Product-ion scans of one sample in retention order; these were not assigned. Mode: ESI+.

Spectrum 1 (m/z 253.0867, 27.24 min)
95.1009;22
123.1280;21
135.1109;27
138.0366;406
151.1850;26
156.1666;42
169.0459;21
178.1646;212
179.1858;22
193.1574;70
194.1911;29
195.1066;91
196.1205;683
197.1063;44
207.1697;31
210.1925;75
211.0704;232
217.2234;59
235.1629;999
236.2367;397

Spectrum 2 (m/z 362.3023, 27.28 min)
97.9198;46
138.0897;57
146.8995;40
219.2759;47
226.7514;36
231.8660;45
277.8607;48
344.0030;44
362.3002;999

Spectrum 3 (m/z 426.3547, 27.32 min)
122.0819;88
207.1684;111
209.1634;91
212.1823;86
216.9321;105
220.1957;82
223.2370;84
227.1302;120
229.1447;150
239.1454;90
267.1051;107
269.0659;252
295.0511;80
297.1678;161
315.0716;107
329.3309;180
345.2726;258
363.2654;219
364.0934;80
366.2293;464
367.3624;127
368.3989;216
371.3216;116
381.3157;556
382.3609;131
391.3039;187
408.3005;960
409.3744;999

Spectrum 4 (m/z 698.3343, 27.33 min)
329.0939;74
385.1580;32
409.0598;47
485.0873;20
541.1523;325
597.2147;999
653.2770;688

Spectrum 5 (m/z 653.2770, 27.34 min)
99.0257;48
329.0945;177
352.9978;35
385.1570;38
409.0602;164
485.0908;51
541.1533;614
597.2154;999
653.2778;387

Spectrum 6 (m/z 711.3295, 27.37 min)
291.1880;195
341.1746;138
369.4228;319
425.4840;974
477.7034;178
497.3845;532
509.6812;210
525.6849;325
526.6038;417
530.3061;228
579.5458;223
582.4274;621
608.2619;686
613.4661;144
626.2314;315
637.3140;438
638.3157;196
651.7943;212
653.3489;730
655.5049;169
666.6283;179
667.5586;321
675.5048;614
681.2690;292
685.2655;177
693.4730;999
694.2512;178
702.5361;316

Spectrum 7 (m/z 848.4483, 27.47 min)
184.0614;123
195.0018;119
196.0389;192
477.1740;101
478.2744;130
508.2274;212
546.2372;181
551.5093;203
564.3177;190
575.5740;312
605.6260;174
662.2130;269
663.5870;999
676.5848;288
707.7188;421
730.6740;97
732.8042;147
742.5695;124
761.5409;282
772.5017;142
789.6057;171
790.4043;169
792.8754;102
799.1346;122
813.6588;144
816.6589;150
830.6013;788
831.4353;98

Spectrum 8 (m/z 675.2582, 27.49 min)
407.1134;999
408.1106;125
675.2533;715

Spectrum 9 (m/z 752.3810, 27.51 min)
184.0350;126
364.2122;342
365.2140;49
389.2595;113
392.2750;413
586.6252;59
611.5032;328
618.3685;54
626.5387;59
647.5121;52
649.1195;45
653.2550;999
653.9094;124
654.6082;68
668.0032;85
670.4325;63
692.2789;79
693.4039;389
694.3796;93
695.5707;49
708.3823;75
709.7395;45
710.3514;88
714.0334;44
716.4641;64
730.0927;60
734.4819;563
735.4136;177

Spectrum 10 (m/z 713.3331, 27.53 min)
184.0152;67
185.1350;80
221.1577;85
353.2870;79
432.3607;72
456.1583;164
475.3528;163
477.9308;78
546.3466;68
569.2146;80
582.4521;83
598.5360;113
610.3618;222
613.6211;73
627.7775;114
629.0576;190
650.1279;66
653.3348;999
654.2137;401
655.4331;659
661.6438;145
668.4674;86
669.5918;202
682.4257;139
685.4448;87
694.6996;181
695.5399;339
696.3973;90

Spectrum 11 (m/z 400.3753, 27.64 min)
299.1504;46
300.1131;122
311.2705;999
312.2266;106
340.2565;36
341.3000;100
342.2740;23
355.3968;20
365.3698;34
382.2727;117
383.2536;74

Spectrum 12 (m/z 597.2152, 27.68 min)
99.0257;120
147.1158;34
255.0220;36
273.0324;43
311.0842;20
329.0946;292
352.9982;97
409.0604;237
485.0910;141
541.1532;999
597.2155;768

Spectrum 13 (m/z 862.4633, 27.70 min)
92.0382;25
120.9654;74
127.8511;32
138.1267;73
153.1369;42
184.0717;999
185.0752;55
207.9963;478
233.7750;28
272.8501;28
302.7420;27
543.1689;30
555.3753;31
638.8867;32
655.5597;103
677.5417;73
771.8463;31
775.5228;111
794.2459;39

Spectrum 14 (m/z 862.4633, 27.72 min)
184.0504;161
207.9396;89
210.1725;324
468.3321;69
477.2541;95
496.4751;129
524.3458;72
535.3137;67
550.4150;78
592.4474;69
655.6088;125
676.1843;78
677.6191;640
700.5760;91
715.5562;108
760.3463;80
764.6971;106
774.8053;132
775.5070;633
780.9921;83
803.4819;111
804.4900;77
812.5347;136
819.4215;123
826.7600;101
830.4916;96
844.5476;999
845.5392;98

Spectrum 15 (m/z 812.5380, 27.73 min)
183.9674;120
207.9031;41
341.2978;22
605.6505;53
627.4805;999
628.1931;39
653.4140;25
714.5958;30
725.5405;65
753.4576;40
776.5216;21
794.4594;107
795.5001;23

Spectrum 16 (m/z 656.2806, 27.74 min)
99.0257;132
100.0291;50
101.0214;229
102.0247;41
147.1154;131
148.1191;86
175.0143;41
198.9965;54
257.0163;40
275.0260;44
329.0944;58
330.0980;99
331.0908;209
332.0941;164
354.0008;53
354.9951;210
355.9973;92
410.0634;114
411.0587;333
412.0614;286
487.0916;95
488.0915;154
542.1570;54
543.1547;411
544.1551;999
599.2171;160
600.2178;747
656.2792;79

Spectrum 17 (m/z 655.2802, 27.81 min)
99.0254;25
101.0215;20
329.0944;40
330.0977;62
331.0905;71
354.9948;20
387.1566;20
409.0597;26
410.0630;52
411.0587;88
487.0919;37
542.1562;153
543.1539;523
598.2175;142
599.2166;999
655.2793;408

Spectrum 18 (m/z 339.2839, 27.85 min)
100.0873;39
109.0523;40
111.1098;36
123.0135;95
135.1373;47
137.1015;35
142.0141;44
151.0856;58
169.1330;52
221.1989;31
223.0485;39
225.1743;49
247.1534;59
251.2308;32
267.1224;53
277.7009;45
279.2520;300
280.1927;86
281.1389;110
283.1817;73
283.9206;33
294.2444;61
297.2168;42
298.1783;40
303.2415;321
305.0997;48
321.2865;999
322.3248;193

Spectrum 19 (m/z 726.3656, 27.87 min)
184.1401;40
204.0981;20
311.2880;201
364.2846;81
369.1995;76
447.2657;21
525.4370;27
543.4715;89
558.4738;22
585.6058;20
597.2942;20
623.2623;24
627.1410;20
628.6318;148
652.4229;20
653.3685;999
665.6233;25
666.3914;115
667.4673;478
668.5980;37
670.3025;28
681.6420;106
683.0393;29
704.3398;23
708.5806;142
709.6337;94

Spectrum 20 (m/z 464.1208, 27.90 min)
101.9625;117
128.9522;151
171.1355;301
179.0682;202
243.1591;163
257.2337;120
277.0786;118
292.2959;162
304.9503;179
404.3584;163
445.3712;361
446.3669;999

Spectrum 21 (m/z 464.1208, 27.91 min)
178.0987;23
264.1696;40
269.2445;33
282.2783;39
295.2169;28
317.2038;26
362.3535;38
365.3697;37
369.1503;27
376.2492;25
383.0514;26
401.1407;102
403.4372;89
404.2712;114
405.2154;70
406.3194;34
418.4230;70
419.2794;329
420.6678;41
427.4651;48
428.4418;107
429.2596;60
434.8348;28
435.4734;31
445.3859;209
446.3719;885
447.2224;999
448.1675;55

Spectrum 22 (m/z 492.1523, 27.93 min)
121.1136;27
141.0521;86
215.0561;36
239.0648;46
280.9239;33
289.0714;28
311.0161;26
329.1770;27
376.1389;33
404.1089;195
404.9728;37
411.2004;39
413.2372;32
429.2609;64
431.6529;55
432.2815;115
434.3044;32
446.4948;108
447.2745;999
449.0059;41
457.1506;49
460.1320;30
461.1869;25
464.2820;30
473.5226;101
474.4256;433
475.3489;100
483.3713;25

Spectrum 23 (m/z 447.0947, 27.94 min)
137.1317;649
149.0219;861
163.0146;537
223.9807;353
230.1517;999
262.2321;346
343.0147;446
361.0211;663
373.2404;630
378.8609;337
384.3766;295
419.2837;364

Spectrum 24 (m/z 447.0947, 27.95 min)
85.0851;183
99.0833;114
141.0892;763
149.0637;98
160.9584;51
216.0645;64
223.0987;101
277.1530;39
288.2365;46
289.1246;832
307.2217;296
335.1473;57
363.0612;62
373.2653;109
384.2193;56
386.9228;98
389.1972;51
391.2046;87
402.4115;49
405.2350;65
411.2152;37
421.3071;45
429.1760;999
430.2589;244
431.0428;774
432.2880;42
437.5322;52
438.8111;43

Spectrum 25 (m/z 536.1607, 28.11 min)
104.1065;29
149.0436;468
167.0540;170
184.0715;72
221.0824;88
223.0619;89
225.0408;35
239.0925;58
281.0486;500
299.0591;999
326.9641;22
341.0134;59
344.9736;235
359.0251;169
415.0334;401
503.1019;21

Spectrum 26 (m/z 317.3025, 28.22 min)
75.0909;120
93.1201;411
121.0463;46
133.0223;42
147.0124;68
149.1365;70
151.1397;46
161.1072;42
173.1718;38
175.0849;50
177.1272;61
189.1548;74
201.2092;52
205.1263;58
207.1077;54
215.1794;57
217.1844;76
219.2786;122
233.2251;46
243.1719;62
257.0900;87
260.0874;48
261.1352;42
267.2102;230
271.2117;51
285.1671;423
299.2251;999
300.1901;79

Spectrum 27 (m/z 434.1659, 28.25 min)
98.9835;102
163.0592;112
181.0696;45
231.1472;38
237.0774;999
299.0592;20
364.0234;23

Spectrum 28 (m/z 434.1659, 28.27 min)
237.0094;278
322.9265;45
385.0490;999
416.9244;353

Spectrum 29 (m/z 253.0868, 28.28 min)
138.0688;339
139.1256;34
140.1030;28
141.1198;31
156.1685;27
169.0875;29
178.0950;205
179.0686;34
181.0952;23
193.2410;36
194.1157;34
195.0150;165
196.1105;722
197.0300;21
207.2170;54
210.8964;207
217.1890;46
235.1486;999
236.1984;350

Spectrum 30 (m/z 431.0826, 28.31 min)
237.1200;33
311.2482;97
312.3311;34
318.8333;64
320.8530;133
340.9909;141
341.9916;139
342.9817;999
344.0369;30
360.9813;27
413.3029;63
414.9396;44

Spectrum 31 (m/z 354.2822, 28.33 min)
102.9958;999
175.0126;632
266.9357;21
336.2548;80
337.1916;367

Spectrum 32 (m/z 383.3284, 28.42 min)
103.1384;96
123.0485;80
149.1673;65
163.1891;149
175.1350;195
176.1615;78
177.1472;139
189.0466;92
203.2109;63
211.1688;68
219.2611;81
229.1531;85
239.2448;118
243.2225;85
247.1817;393
253.0193;87
257.2986;108
271.2236;158
285.2530;91
313.2838;103
323.2970;107
324.3553;91
327.0988;93
341.1871;194
347.2680;62
355.3777;241
365.2883;999
366.2286;178

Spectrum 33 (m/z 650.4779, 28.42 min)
104.1064;167
107.1182;28
114.0112;30
128.9529;44
162.8392;28
184.0716;999
278.2942;30
305.3253;32
306.3528;29
315.9135;27
353.1845;86
355.1189;26
379.9359;25
404.0141;29
534.3260;36
590.3441;38
591.3412;106
595.2889;100
627.4044;29

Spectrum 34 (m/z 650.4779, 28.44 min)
184.0732;51
353.2020;43
488.4342;999
565.2347;22
591.2587;41
595.2911;113
620.7714;41
628.8533;20
632.4052;169
633.4194;59

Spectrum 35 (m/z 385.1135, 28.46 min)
103.0517;20
109.0889;48
119.1008;23
123.0652;27
142.9763;21
162.9901;999
173.0483;29
175.0819;24
181.1831;27
219.1289;36
237.0364;28
241.1490;58
255.1490;49
259.2373;26
273.2646;31
280.9472;66
297.2332;23
311.1982;49
313.3070;56
324.3040;143
325.2080;42
327.1731;35
329.0905;23
338.2303;60
340.3189;24
366.1922;65
367.2514;744
368.2587;75

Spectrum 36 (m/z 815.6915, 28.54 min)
183.9830;999
185.0153;31
481.1898;22
560.2535;21
628.5946;25
629.6193;100
630.5406;957
631.3939;45
674.5048;86
675.4755;48
682.1243;33
687.9707;23
713.3578;21
730.5822;29
739.1698;34
755.7506;22
756.6365;58
757.5869;103
771.3713;61
772.7095;52
780.3975;36
785.3088;39
786.3483;32
797.0441;31
797.6729;369
798.5056;52

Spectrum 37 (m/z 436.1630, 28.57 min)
100.1175;46
184.0952;22
211.1190;27
237.1906;41
238.1750;80
239.0987;173
246.1423;22
251.2690;22
306.3112;27
322.8003;78
324.9461;151
325.7768;25
327.0133;83
327.8767;21
355.2599;21
372.1566;21
376.1994;101
380.3171;39
385.1594;22
387.0418;838
389.7072;28
391.2348;999
400.9706;26
408.2624;25
414.3343;25
418.2559;300
419.1020;370
427.2848;22

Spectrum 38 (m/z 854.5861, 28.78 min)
183.9909;737
651.6705;71
653.5522;20
668.7937;34
669.5367;406
670.4540;22
769.5239;26
794.3359;24
795.5492;22
796.5536;21
810.6582;28
818.5516;75
836.5674;999
837.6919;33
854.5764;45

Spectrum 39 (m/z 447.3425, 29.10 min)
99.1042;130
141.0679;804
149.0381;43
167.0742;46
229.2537;40
253.2810;54
289.1179;888
307.1915;455
316.0518;43
317.2791;43
335.1926;35
340.9378;44
344.1346;36
373.0030;55
384.1626;52
387.0809;53
389.3131;81
391.2946;34
397.2407;65
402.7085;131
403.3780;39
405.1469;63
411.2862;49
415.4635;54
424.7080;41
429.3259;411
430.8813;999
431.9723;108

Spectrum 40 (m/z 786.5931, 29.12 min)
184.0195;999
185.0682;30
457.3695;24
568.3668;35
601.5383;175
645.5557;76
683.2454;36
700.3335;22
726.5327;33
727.6676;67
728.6689;108
729.5369;33
740.4813;24
744.3794;29
754.6879;21
768.4883;182
769.5605;42
777.8126;27
778.4298;36

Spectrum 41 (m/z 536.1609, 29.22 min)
95.0848;24
104.1063;24
124.9989;213
149.0436;594
163.0142;260
164.0174;50
167.0540;191
181.0245;89
184.0716;102
221.0822;99
223.0617;66
225.0411;81
239.0931;74
281.0487;538
299.0592;999
326.9628;37
340.3259;30
341.0152;51
344.9736;370
355.0656;25
359.0251;145
399.2534;22
415.0334;167
447.4651;38
475.3147;43
476.3180;301
477.3204;63

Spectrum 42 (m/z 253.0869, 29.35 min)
138.0546;284
138.9214;51
140.1367;24
151.0281;23
154.1366;24
155.0512;20
156.1941;22
169.1070;21
175.0269;23
178.1314;176
179.1718;22
180.1544;36
193.0574;61
194.2136;49
195.0970;120
196.0797;733
196.9969;20
207.1605;33
210.2211;20
210.9793;219
217.2673;36
235.1262;999
236.2048;367

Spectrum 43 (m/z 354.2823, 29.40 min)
103.0650;999
175.0212;673
267.0137;31
336.1777;66
337.1507;368

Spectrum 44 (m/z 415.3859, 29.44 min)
130.1264;52
159.1845;57
175.0764;71
195.1695;76
210.1172;51
217.0966;56
221.1177;63
231.0030;52
286.0942;62
308.9179;48
321.3398;56
323.2174;75
326.9743;86
328.3970;89
338.2794;105
339.2590;93
341.0169;110
344.2708;56
355.1466;238
356.0390;58
357.3228;84
369.3073;128
370.3773;135
371.2315;59
379.3353;110
383.2905;65
397.2511;999
398.3274;310

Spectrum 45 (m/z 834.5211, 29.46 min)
184.0580;189
207.9397;57
354.9760;58
356.0636;34
357.0018;57
429.0719;32
550.3728;94
577.2628;44
627.5571;76
649.5912;665
651.5936;46
662.3794;30
693.6340;80
706.0112;34
747.5356;999
748.5325;73
749.3998;50
750.0111;29
774.3854;43
775.5690;500
790.8778;30
791.5320;46
798.6260;35
799.7478;31
800.6537;32
804.6039;28
816.5437;128
817.5767;108

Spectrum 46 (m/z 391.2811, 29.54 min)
148.9840;968
166.9831;197
251.0543;35
261.0405;217
279.1213;999
373.2484;126

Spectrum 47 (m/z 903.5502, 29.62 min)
571.3339;195
578.6414;144
620.3994;272
625.8838;410
627.4429;152
633.5891;171
643.5989;824
717.8828;156
783.6299;222
784.8267;158
807.1599;167
816.5994;502
817.7080;448
818.5199;340
819.4500;210
821.3583;210
831.6482;207
843.3934;160
844.5181;632
845.6366;318
853.5762;163
854.4755;200
857.1411;168
869.1102;223
885.4340;849
886.0597;232
894.9657;162
903.5398;999

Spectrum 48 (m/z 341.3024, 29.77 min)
81.0543;176
95.0788;314
97.0969;328
99.1382;29
103.0578;24
109.0651;275
111.1082;212
123.0981;188
125.0860;41
137.0508;167
151.0905;84
153.0554;29
165.1756;45
171.0830;24
179.1369;29
187.1122;21
201.1895;25
209.0845;21
215.1873;25
249.2740;155
265.2568;40
267.1541;616
281.0687;84
285.1880;999
285.9227;24
291.3012;22
309.2559;41
323.1855;57

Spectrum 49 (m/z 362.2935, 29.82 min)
121.1120;107
135.0745;100
148.1792;113
149.1595;130
150.1314;93
161.1115;138
162.1616;122
164.1672;91
171.1462;98
175.1162;128
176.1509;101
189.1893;90
201.0711;132
202.1186;131
203.0526;146
204.2115;87
215.1751;186
216.1483;134
217.1763;117
223.0941;90
227.1792;93
229.2047;94
271.2338;259
285.2390;181
295.2522;348
313.2042;348
344.3701;117
345.2229;999

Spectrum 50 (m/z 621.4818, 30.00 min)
124.9989;66
184.0719;999
185.0754;311
186.0761;166

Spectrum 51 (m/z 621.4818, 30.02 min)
183.9815;999
184.9913;389
185.9543;192
603.3918;151

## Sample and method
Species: Mus musculus
Method: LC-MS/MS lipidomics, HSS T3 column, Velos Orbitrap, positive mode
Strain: C57BL/6J
Material: lung
Project: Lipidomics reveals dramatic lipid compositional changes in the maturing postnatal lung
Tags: lipidomics, metabolomics, lung, development, proteomics
